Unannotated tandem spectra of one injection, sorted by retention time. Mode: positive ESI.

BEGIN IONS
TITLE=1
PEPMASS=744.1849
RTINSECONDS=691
117.0901 48
157.1216 36
175.1322 35
186.1227 35
233.1782 56
380.2469 28
389.2534 50
402.2546 29
409.2675 27
410.2572 39
438.2873 51
439.2793 51
447.2932 38
449.2721 38
467.3114 34
468.3013 51
496.8330 32
497.3181 35
505.3344 27
525.3513 33
526.3444 51
555.3643 49
563.3810 37
565.3636 27
584.3820 27
621.4166 45
679.4628 44
682.4468 27
703.9575 52
704.2137 100
704.4659 90
704.7137 55
704.9669 26
726.2105 25
737.5008 54
739.4729 26
END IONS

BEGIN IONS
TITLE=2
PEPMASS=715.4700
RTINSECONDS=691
99.0821 4
108.0886 3
117.0893 8
133.0887 3
144.0783 4
166.0937 3
177.1137 4
186.1254 4
419.2546 4
446.2847 3
448.2715 3
453.2922 5
468.2935 5
475.3083 4
533.3419 4
548.3557 3
549.3510 4
562.3806 3
570.3716 3
593.8708 4
622.3940 3
628.4110 3
655.3825 3
678.4376 3
679.4564 4
687.4306 3
704.4618 3
709.4619 3
712.1522 4
715.4683 100
END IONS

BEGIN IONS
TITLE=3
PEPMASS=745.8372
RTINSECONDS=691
117.0905 5
175.1328 3
186.1247 2
233.1743 2
381.2386 3
389.2520 3
391.2336 3
409.2632 3
410.2577 3
438.2886 3
438.7859 2
439.2746 2
447.2929 5
449.2765 3
467.3087 3
468.3027 3
468.8000 2
496.3262 2
497.3227 3
505.3286 2
526.3423 4
555.3564 2
563.3727 3
584.3807 3
621.4190 4
623.3979 2
679.4616 4
681.4440 2
703.9642 5
704.2130 5
704.4629 4
704.7109 2
704.9598 2
737.5031 3
739.4944 3
745.8365 100
END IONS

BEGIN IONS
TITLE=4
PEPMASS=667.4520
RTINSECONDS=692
99.0816 3
117.0928 5
157.1053 2
175.1339 6
233.1740 3
244.1669 2
313.1992 2
331.2104 3
351.2270 3
371.2455 3
380.2512 4
389.2497 7
409.2697 5
409.7690 2
429.2829 2
438.2868 6
438.7940 3
447.2919 8
448.2990 2
467.3095 5
467.8062 2
468.3104 2
496.3287 7
496.8340 3
505.3376 4
525.3508 4
525.8534 2
554.3688 3
554.8626 2
563.3797 7
621.4188 6
667.4520 100
END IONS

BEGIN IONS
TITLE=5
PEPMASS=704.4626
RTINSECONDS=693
117.0916 4
133.0881 6
144.0792 5
157.1213 4
175.1357 3
177.1126 4
360.2136 3
410.2445 3
417.2574 3
418.2568 3
424.2668 4
425.2694 5
432.2720 3
446.2768 3
470.2833 3
475.3069 3
475.8109 3
476.2950 5
482.8182 3
483.3091 3
497.3177 4
512.3292 3
519.3234 3
533.3412 4
533.8557 3
562.8725 3
563.3649 4
577.3632 3
621.3993 4
627.3555 4
682.1241 3
682.4417 3
687.4438 4
692.9570 3
701.4594 4
704.4641 100
END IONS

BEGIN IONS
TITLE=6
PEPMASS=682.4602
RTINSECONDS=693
115.0765 2
117.0925 3
133.0864 2
144.0795 2
157.1031 2
175.1330 3
233.1744 2
282.2813 2
373.2351 2
375.2340 2
389.2502 3
402.2573 2
403.2501 2
409.2712 2
409.7704 2
431.2832 3
433.2780 3
438.2835 3
447.2904 3
460.3029 3
489.3196 2
490.3133 2
491.3182 3
505.3303 3
518.3552 2
525.3478 2
549.3542 3
563.3739 3
570.3701 2
607.3951 2
621.4160 3
665.4433 3
678.9490 3
679.4505 5
680.4598 2
682.4608 100
END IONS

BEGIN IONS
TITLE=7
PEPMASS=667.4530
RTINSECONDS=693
99.0812 2
117.0912 5
175.1331 3
186.1241 3
233.1745 3
313.1998 2
331.2129 2
342.2220 2
351.2259 3
371.2404 2
380.2447 6
380.7493 2
389.2501 5
409.2693 5
409.7670 2
438.2891 5
438.7879 3
447.2912 7
448.2979 2
467.3065 4
467.8100 3
496.3266 5
496.8307 2
505.3378 7
525.3515 2
525.8516 2
554.3699 2
563.3777 4
583.3900 2
621.4166 5
622.4191 2
667.4528 100
END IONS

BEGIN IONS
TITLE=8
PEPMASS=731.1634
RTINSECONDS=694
99.0795 2
115.0762 2
117.0932 5
133.0849 2
157.1260 2
175.1321 3
186.1244 2
233.1755 2
313.1990 2
347.2025 2
359.2194 2
380.2436 2
388.2454 3
389.2479 2
405.2490 2
409.2654 3
438.2890 3
446.2854 4
447.2941 5
463.2929 2
467.3086 3
475.3001 3
496.3260 2
496.8322 2
504.3294 3
533.3492 4
562.3682 2
563.3741 3
579.3727 2
621.4188 3
679.4595 3
692.9594 4
693.2031 6
693.4528 4
695.4514 2
731.1603 100
END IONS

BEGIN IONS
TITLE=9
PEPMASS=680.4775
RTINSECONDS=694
115.0762 48
117.0916 100
175.1360 96
375.2356 50
380.2444 74
389.2484 41
409.2649 56
431.2793 95
433.2712 53
438.2930 43
445.2848 38
447.2836 54
453.2981 35
454.2853 36
460.2993 39
460.8013 49
491.3173 39
497.3187 55
505.3255 55
512.3237 46
519.3323 40
527.3372 39
549.3591 47
556.3543 37
563.3630 48
621.4167 35
665.4428 67
666.4441 35
678.4467 84
678.6914 83
678.9431 99
END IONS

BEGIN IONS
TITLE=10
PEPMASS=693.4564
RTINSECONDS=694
99.0816 4
117.0922 5
133.0847 6
175.1330 3
374.2260 3
381.2364 4
388.2524 5
411.2469 4
446.2875 3
463.2872 3
468.2947 3
475.2997 3
490.3109 4
497.3177 4
504.3249 3
512.3212 4
520.3264 3
526.3422 3
535.3365 3
548.3544 5
555.3636 3
562.3751 4
563.3636 4
570.3648 3
577.3749 4
583.3306 3
600.3719 4
614.3912 3
621.4123 3
629.3997 4
651.4239 3
657.4203 3
667.7883 5
668.4561 3
680.4283 3
693.4559 100
END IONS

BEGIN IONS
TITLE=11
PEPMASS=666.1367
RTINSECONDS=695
99.0823 19
117.0922 50
157.1245 18
175.1339 42
186.1247 30
233.1765 26
313.2000 25
331.2135 26
342.2222 19
351.2227 24
380.2480 54
380.7472 28
389.2552 68
409.2693 71
409.7717 41
429.2850 31
438.2879 100
438.7892 29
447.2912 83
448.2977 23
467.3087 77
467.8139 30
496.3255 39
496.8353 24
505.3380 75
525.3525 54
554.3680 23
563.3786 67
564.3829 23
621.4241 54
622.4258 24
END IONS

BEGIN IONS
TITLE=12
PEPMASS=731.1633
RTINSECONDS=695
99.0814 2
115.0756 2
117.0932 3
233.1747 2
351.2251 2
359.2250 2
380.2473 2
388.2412 3
389.2497 3
405.2438 3
409.2669 3
417.2623 3
438.2862 5
446.2893 3
447.2928 3
463.2850 2
467.3133 3
475.3064 4
496.3281 3
504.3313 3
504.8321 2
505.3351 4
521.3277 2
533.3444 2
533.8476 3
554.3696 2
562.3654 2
563.3792 3
621.4183 2
679.4629 5
692.9575 3
693.2037 3
693.4493 2
695.4548 3
729.4772 3
731.1625 100
END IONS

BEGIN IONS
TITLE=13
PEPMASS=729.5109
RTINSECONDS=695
115.0759 13
117.0922 40
133.0865 16
157.1230 16
175.1357 29
233.1788 15
359.2176 13
380.2472 14
388.2476 13
389.2523 23
405.2468 22
409.2636 19
417.2686 22
446.2847 25
447.2933 32
467.3082 13
475.3027 24
475.8165 17
496.3242 17
504.3240 16
505.3333 30
533.3446 23
563.3762 22
621.4185 32
637.4144 16
679.4541 21
692.9634 13
693.2091 19
695.4540 21
725.9713 51
726.2231 100
726.4747 94
726.7217 43
726.9779 25
727.4723 14
END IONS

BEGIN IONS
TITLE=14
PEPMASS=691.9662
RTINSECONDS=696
99.0807 35
115.0752 53
117.0918 38
133.0868 72
144.0756 47
166.0894 44
175.1353 52
188.1053 37
393.2114 50
417.2599 52
419.2444 46
461.2883 48
467.2991 42
475.3022 50
489.3330 44
512.3290 36
525.2902 40
540.3583 36
542.3343 52
571.3630 57
593.3805 65
600.3887 37
607.3750 40
651.4388 47
667.4405 76
667.7802 100
668.1207 49
668.4537 60
689.4557 37
END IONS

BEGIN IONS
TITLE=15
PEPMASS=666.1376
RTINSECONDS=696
117.0916 53
157.1241 25
175.1337 37
186.1233 44
233.1758 28
313.1991 25
331.2099 23
351.2286 25
371.2460 40
380.2485 50
380.7480 25
389.2537 70
409.2679 61
409.7697 26
438.2885 58
438.7918 41
447.2923 100
448.3041 19
467.3118 51
467.8161 22
496.3365 44
496.8280 19
505.3396 56
506.3375 19
525.3516 31
563.3799 55
564.3798 19
583.3903 18
621.4193 66
622.4213 25
END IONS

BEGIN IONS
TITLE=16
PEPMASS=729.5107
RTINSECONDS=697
117.0926 39
133.0871 20
157.1225 24
175.1340 29
186.1265 31
233.1761 22
359.2264 19
380.2501 24
388.2441 29
389.2514 35
405.2504 25
417.2612 25
438.2903 21
446.2880 32
447.2949 39
463.2907 24
467.3118 23
475.3047 19
475.8018 18
496.3311 23
504.3271 25
505.3362 35
521.3326 19
525.3562 18
533.3512 26
554.3763 19
562.3745 22
563.3749 26
621.4175 34
679.4623 34
725.9752 60
726.2300 100
726.4789 95
726.7344 54
726.9816 33
727.2267 20
END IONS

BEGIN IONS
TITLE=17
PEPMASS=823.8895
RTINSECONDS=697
99.0821 3
117.0903 4
175.1362 3
186.1243 3
389.2521 2
393.2120 2
409.2672 3
411.2512 3
438.2879 3
438.7963 2
440.2650 3
447.2941 4
467.3145 3
469.2911 2
496.3235 3
498.3100 3
505.3355 3
527.3314 3
527.8295 2
556.3519 3
563.3704 3
585.3697 3
585.8755 2
614.3961 3
621.4158 3
672.4415 3
679.4604 2
737.5018 4
738.5124 3
784.7683 3
785.0031 2
795.5497 4
799.5009 2
821.2910 3
821.5360 3
823.8878 100
END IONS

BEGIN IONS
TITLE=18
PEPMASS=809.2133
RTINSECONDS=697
99.0819 2
117.0926 5
133.0884 2
175.1358 3
177.1168 2
186.1247 3
233.1730 2
313.1995 2
360.2149 3
371.2398 2
389.2429 2
432.2761 2
438.2881 2
438.7873 2
447.2895 3
460.3008 2
467.3081 2
476.2996 3
496.3304 2
505.3296 3
525.3524 2
554.3773 2
563.3704 4
592.3798 2
621.4067 4
639.5009 2
650.4254 2
650.9213 2
679.4503 3
737.5003 2
763.2599 2
773.5172 2
795.5473 3
806.5252 2
807.0283 2
809.2122 100
END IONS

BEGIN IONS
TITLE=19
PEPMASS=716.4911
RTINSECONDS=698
99.0799 2
108.0862 2
115.0757 2
117.0929 6
175.1364 4
186.1282 2
366.2337 4
380.2498 3
389.2526 4
395.2533 2
409.2696 4
409.7725 2
419.2636 3
424.2795 3
438.2877 5
438.7950 2
447.2940 7
453.2979 3
467.3111 4
467.8076 2
477.3143 3
482.3168 3
496.3329 3
505.3404 3
511.3409 3
525.3591 2
540.3580 2
563.3832 3
621.4199 4
651.4297 3
668.1251 2
671.6984 2
679.4619 4
709.4738 3
714.9695 18
716.4899 100
END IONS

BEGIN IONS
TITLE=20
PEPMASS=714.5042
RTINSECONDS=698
108.0875 46
117.0931 99
133.0900 44
157.1260 53
175.1358 100
233.1753 45
380.2483 48
389.2551 57
395.2535 63
409.2647 71
419.2656 45
424.2773 98
438.2888 88
447.2956 86
453.2997 63
467.3109 80
467.8141 49
482.3149 56
496.3297 70
496.8306 42
505.3398 59
525.3525 51
563.3770 66
569.3802 73
593.3879 42
598.4047 43
621.4255 79
651.4320 56
667.4597 42
667.7953 41
670.9490 47
671.1990 90
679.4630 70
701.3979 49
709.4633 48
END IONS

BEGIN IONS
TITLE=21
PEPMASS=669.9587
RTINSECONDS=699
447.2967 2
667.4573 81
667.7922 100
668.1268 63
END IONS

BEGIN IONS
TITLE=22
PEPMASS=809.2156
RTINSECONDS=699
99.0824 3
117.0913 5
157.1232 2
175.1344 2
233.1744 3
349.1858 2
360.2109 2
380.2504 2
389.2418 2
409.2691 2
418.2586 3
438.2906 2
447.2861 4
467.3081 3
476.3033 3
496.3345 2
505.3289 4
505.8182 2
525.3506 2
534.3423 3
534.8428 2
554.3748 2
563.3746 3
563.8621 2
581.3545 2
592.3849 3
621.4153 5
621.9006 2
650.4324 2
679.4614 3
737.5073 4
738.5045 2
755.4777 2
795.5423 2
796.5413 2
809.2140 100
END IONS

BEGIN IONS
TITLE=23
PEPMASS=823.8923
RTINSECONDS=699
117.0924 5
157.1230 3
175.1331 3
233.1781 2
353.2061 2
389.2516 3
393.2103 4
409.2689 3
411.2505 3
438.2930 5
440.2717 4
447.2921 3
467.3144 4
469.2908 3
469.7916 2
498.3128 4
505.3361 4
527.3331 5
556.3551 3
563.3815 4
585.3751 3
614.3960 4
614.8992 3
621.4238 3
643.4144 2
672.4384 4
679.4684 4
737.5019 4
795.5608 3
799.5015 3
820.6337 3
821.0421 5
821.2919 4
821.5360 7
821.7959 3
823.8904 100
END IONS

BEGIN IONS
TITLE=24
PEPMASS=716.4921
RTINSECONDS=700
99.0832 2
117.0922 2
175.1355 3
233.1786 2
351.2263 2
361.2245 2
371.2435 2
380.2494 5
380.7487 2
389.2578 3
395.2604 3
409.2680 3
424.2809 3
424.7802 2
438.2934 5
438.7940 2
447.2939 4
453.2942 3
453.8030 2
467.3122 3
482.3180 3
496.3346 4
496.8393 2
505.3350 3
511.3352 2
511.8380 2
563.3785 2
598.4019 2
621.4214 3
651.4302 3
667.7919 2
679.4649 3
709.4714 3
714.9729 12
716.4938 100
END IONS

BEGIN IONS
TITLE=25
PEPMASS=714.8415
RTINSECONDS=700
99.0830 48
117.0925 79
157.1219 68
175.1355 92
273.1909 50
331.2146 53
351.2228 50
380.2448 58
409.2733 69
419.2656 47
424.2743 72
438.2928 70
438.7921 47
447.2982 96
453.2956 100
467.3112 44
467.8141 48
477.3073 55
482.3092 51
496.3355 70
496.8380 49
505.3393 92
511.3354 50
525.3517 48
535.3513 45
540.3638 63
563.3788 61
593.3914 62
621.4180 69
651.4300 56
671.4449 52
679.4630 97
701.4004 50
709.4801 50
END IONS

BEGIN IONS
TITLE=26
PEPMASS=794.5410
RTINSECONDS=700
99.0826 2
117.0940 5
157.1244 3
175.1355 3
186.1268 2
233.1773 2
389.2531 3
396.2447 2
409.2700 3
425.2684 2
438.2915 3
447.3002 3
454.2820 2
460.3083 2
467.3134 3
483.3081 3
505.3396 2
512.3334 2
525.3594 2
541.3517 3
563.3810 3
570.3723 3
571.3762 2
599.3931 2
621.4225 3
653.4125 2
657.4374 2
679.4641 3
737.5072 2
751.4997 4
751.7449 8
751.9974 6
752.2573 4
752.4918 2
769.4986 2
794.5401 100
END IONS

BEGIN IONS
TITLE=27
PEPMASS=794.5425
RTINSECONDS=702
115.0774 2
117.0919 4
173.0995 2
175.1363 3
186.1286 2
233.1769 3
380.2489 2
389.2495 2
409.2735 3
425.2622 3
438.2941 4
447.2947 3
454.2882 3
467.3109 4
483.3096 2
496.3364 3
505.3401 3
512.3273 3
519.3370 2
541.3491 3
541.8544 2
563.3831 3
570.3687 3
570.8735 2
599.3951 3
621.4180 3
628.4142 2
679.4706 3
737.5042 3
751.4988 5
751.7475 5
752.0017 5
752.2474 2
752.4932 2
769.4959 3
794.5415 100
END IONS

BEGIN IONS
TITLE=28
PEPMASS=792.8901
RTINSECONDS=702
115.0770 45
117.0931 100
157.1237 53
173.0996 42
175.1335 70
186.1254 44
233.1803 55
273.1848 39
363.2010 40
380.2523 47
409.2717 67
425.2686 68
438.2934 62
447.2956 78
454.2877 49
467.3094 67
483.3088 53
496.3278 40
505.3387 51
512.3305 47
525.3632 45
541.3510 69
563.3842 47
570.3700 39
570.8743 34
599.3917 61
621.4219 49
657.4369 34
679.4702 53
711.4609 35
737.5095 71
751.4958 66
751.7527 80
751.9991 99
752.2515 39
769.4994 44
END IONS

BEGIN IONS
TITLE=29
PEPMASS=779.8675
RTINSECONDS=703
99.0819 3
115.0794 2
117.0923 4
151.0865 2
157.1244 2
175.1345 3
233.1758 2
374.2325 3
380.2486 2
389.2540 2
409.2704 2
431.2766 2
432.2686 2
438.2932 2
447.2999 2
461.2975 3
468.3080 2
490.3178 4
519.3361 3
519.8441 2
548.3614 2
577.3804 2
577.8765 2
621.4269 2
635.4218 2
665.4470 2
667.4312 2
679.4624 3
737.5073 2
740.4901 4
740.7433 5
740.9946 5
741.2509 3
741.4911 2
777.5172 2
779.8673 100
END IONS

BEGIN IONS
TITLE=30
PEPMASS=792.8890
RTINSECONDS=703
99.0823 59
115.0765 87
117.0926 92
133.0868 48
175.1350 90
380.2528 77
389.2559 64
409.2719 74
425.2655 71
438.2920 97
447.2979 62
454.2882 80
467.3150 49
467.8143 63
483.3083 65
496.3330 82
505.3374 94
512.3326 98
525.3534 48
541.3551 65
563.3801 84
570.3724 80
570.8734 50
599.3926 58
621.4234 60
628.4193 50
653.4128 56
657.9451 50
679.4654 92
711.4557 51
737.5063 100
751.4954 78
751.7535 63
752.0024 92
752.2512 57
769.5009 48
END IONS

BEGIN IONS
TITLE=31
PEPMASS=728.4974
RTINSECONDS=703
115.0774 41
117.0913 54
133.0883 66
157.1239 38
166.0928 47
233.1744 37
349.1891 29
388.2475 33
389.2548 33
446.2940 35
446.7903 31
447.3012 38
475.3143 37
476.3054 47
490.3155 29
519.3343 31
520.3288 31
527.3308 32
548.3553 37
548.8586 36
556.3580 29
563.3626 35
577.3786 38
579.3768 43
591.3911 35
614.4023 32
621.4225 39
685.4456 89
686.4445 56
695.4626 42
725.4801 37
725.9833 71
726.2322 89
726.4860 100
726.7355 32
726.9833 39
END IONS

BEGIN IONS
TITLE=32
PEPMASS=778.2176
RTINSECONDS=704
117.0933 67
151.0862 36
157.1241 88
175.1361 59
233.1766 48
374.2325 44
380.2479 41
389.2517 43
403.2513 71
409.2687 48
432.2759 71
435.2617 45
438.2912 57
447.2990 60
461.2962 52
461.7987 42
467.3126 48
468.3047 51
490.3197 72
490.8166 40
497.3238 40
505.3398 58
519.3372 63
525.3555 38
526.3451 37
548.3564 43
563.3839 46
606.4015 41
621.4238 60
679.4617 62
737.5051 55
740.4902 90
740.7410 65
740.9899 100
741.2416 42
741.4888 41
END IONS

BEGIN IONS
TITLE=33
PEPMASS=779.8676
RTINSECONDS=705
99.0819 2
117.0947 2
133.0887 2
175.1342 4
380.2531 2
403.2523 3
409.2711 3
432.2744 3
438.2891 3
447.2996 3
461.2957 2
461.7948 2
467.3116 2
467.8156 2
490.3167 5
497.3258 2
505.3428 3
519.3388 2
548.3580 3
577.3764 3
606.4011 3
609.3865 2
621.4288 2
635.4254 2
664.4428 2
667.4346 2
679.4688 3
737.5064 3
740.4955 3
740.7424 4
740.9888 2
741.2444 2
777.2659 3
777.5200 2
777.7769 2
779.8682 100
END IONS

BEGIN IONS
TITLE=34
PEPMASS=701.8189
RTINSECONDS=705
99.0832 2
117.0931 3
175.1349 3
186.1272 2
331.2159 2
351.2292 2
351.7305 2
373.2441 2
375.2426 2
380.2475 4
402.2641 2
409.2719 4
431.2864 3
433.2786 3
438.2935 4
438.7958 2
447.2906 3
460.3044 3
467.3139 4
467.8142 3
487.3324 2
491.3228 2
496.3380 3
505.3391 4
525.3573 2
547.3727 2
549.3672 2
563.3807 4
564.3832 2
583.9010 2
607.4081 2
621.4243 3
660.1948 2
665.4511 3
679.4717 4
701.8175 100
END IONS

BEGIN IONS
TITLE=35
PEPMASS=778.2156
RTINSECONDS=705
99.0832 61
115.0775 43
117.0928 84
133.0885 58
151.0875 66
175.1359 63
186.1270 48
233.1788 43
377.2182 67
380.2458 41
389.2546 58
403.2552 71
409.2723 59
432.2744 48
438.2921 59
447.2996 52
461.2971 68
467.3138 46
490.3192 100
496.3358 50
505.3441 78
519.3422 47
519.8382 56
548.3657 54
551.3434 44
563.3813 64
577.3818 59
606.4050 43
621.4200 88
679.4722 64
725.4703 52
737.5095 80
740.4973 53
740.7451 70
740.9919 69
741.2471 64
END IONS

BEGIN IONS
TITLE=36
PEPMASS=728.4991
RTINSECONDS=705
87.0467 4
89.0604 2
115.0772 2
117.0922 4
133.0895 4
166.0905 3
175.1355 4
210.1152 2
374.2318 3
405.2481 2
446.2882 4
447.2951 4
469.2889 2
497.3283 3
504.3296 2
505.3283 2
519.3394 4
526.8485 2
541.3527 2
542.3383 2
562.3784 3
563.3752 3
577.3752 3
585.3728 2
643.4287 2
685.4431 100
686.4455 47
687.4518 10
688.4496 2
707.9743 2
725.4849 6
726.2291 4
726.4783 4
END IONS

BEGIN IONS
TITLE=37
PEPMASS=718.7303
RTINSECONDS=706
89.0620 3
99.0819 2
115.0777 3
117.0900 3
133.0888 5
144.0796 3
157.1233 2
177.1161 3
419.2564 2
440.2800 2
454.2919 2
461.2946 3
476.2982 2
483.3111 3
504.3330 2
505.3246 3
520.3293 2
534.3416 2
548.3532 3
549.3575 3
551.3340 2
571.3615 2
577.3793 3
593.3853 3
680.4424 2
682.2045 3
701.4818 3
714.9692 2
715.2262 4
715.4743 3
715.7421 2
716.1592 85
716.4927 100
716.8278 70
717.1612 37
718.7300 78
END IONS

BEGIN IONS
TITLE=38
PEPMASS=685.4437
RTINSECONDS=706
117.0939 2
157.1217 1
175.1345 1
186.1284 2
215.1481 1
313.2006 1
351.2343 1
380.2477 1
380.7581 1
389.2566 2
409.2723 2
409.7710 1
438.2910 3
438.8016 1
447.2994 3
467.3132 2
496.3365 2
505.3380 3
525.3583 1
525.8613 1
552.3362 1
563.3845 2
609.4101 1
621.4257 2
671.2023 1
679.4651 2
681.9531 9
682.2083 18
682.4589 16
682.7072 7
682.9598 6
683.2081 1
685.4433 100
END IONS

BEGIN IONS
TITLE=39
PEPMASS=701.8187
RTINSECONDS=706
117.0926 4
175.1360 2
186.1268 2
233.1785 2
344.2225 2
371.2430 2
373.2413 2
375.2338 3
380.2486 2
389.2560 3
402.2606 2
409.2755 3
409.7759 2
431.2830 3
431.7921 2
433.2788 2
438.2907 3
438.7939 2
447.2964 5
460.3013 3
460.8014 2
467.3104 2
489.3256 3
491.3261 3
496.3367 2
505.3375 3
518.3486 3
547.3674 2
549.3635 2
563.3857 3
607.4096 2
621.4232 4
665.4539 3
679.4676 3
701.8184 100
END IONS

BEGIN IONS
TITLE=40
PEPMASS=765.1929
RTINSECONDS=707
101.0732 10
117.0929 2
175.1342 2
352.2194 2
380.2513 2
381.2438 3
389.2563 3
409.2730 3
410.7650 2
438.2892 3
439.2856 4
447.2945 4
449.2787 3
467.3169 2
468.3016 2
468.8068 2
496.3376 2
497.3224 4
505.3388 2
525.3575 2
526.3423 3
555.3631 3
555.8651 2
563.3819 3
621.4302 3
679.4685 3
680.4720 2
729.4864 2
729.9865 2
737.5118 3
762.5035 5
762.7602 9
763.0056 7
763.2606 3
763.5101 3
765.1920 100
END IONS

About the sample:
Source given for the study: food metagenome
Acquired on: maXis
Sample: setting: solid material, frozen; method: C18 reverse phase UHPLC, ESI positive, Bruker maXis impact HD; extract: ethanol-water (19:1); material: Nutritional_drink_mix_or_meal_replacement_powder_NFS; food category: food_source_plant
Data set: GFOP - Food - Beverage - Data set 1
Keywords: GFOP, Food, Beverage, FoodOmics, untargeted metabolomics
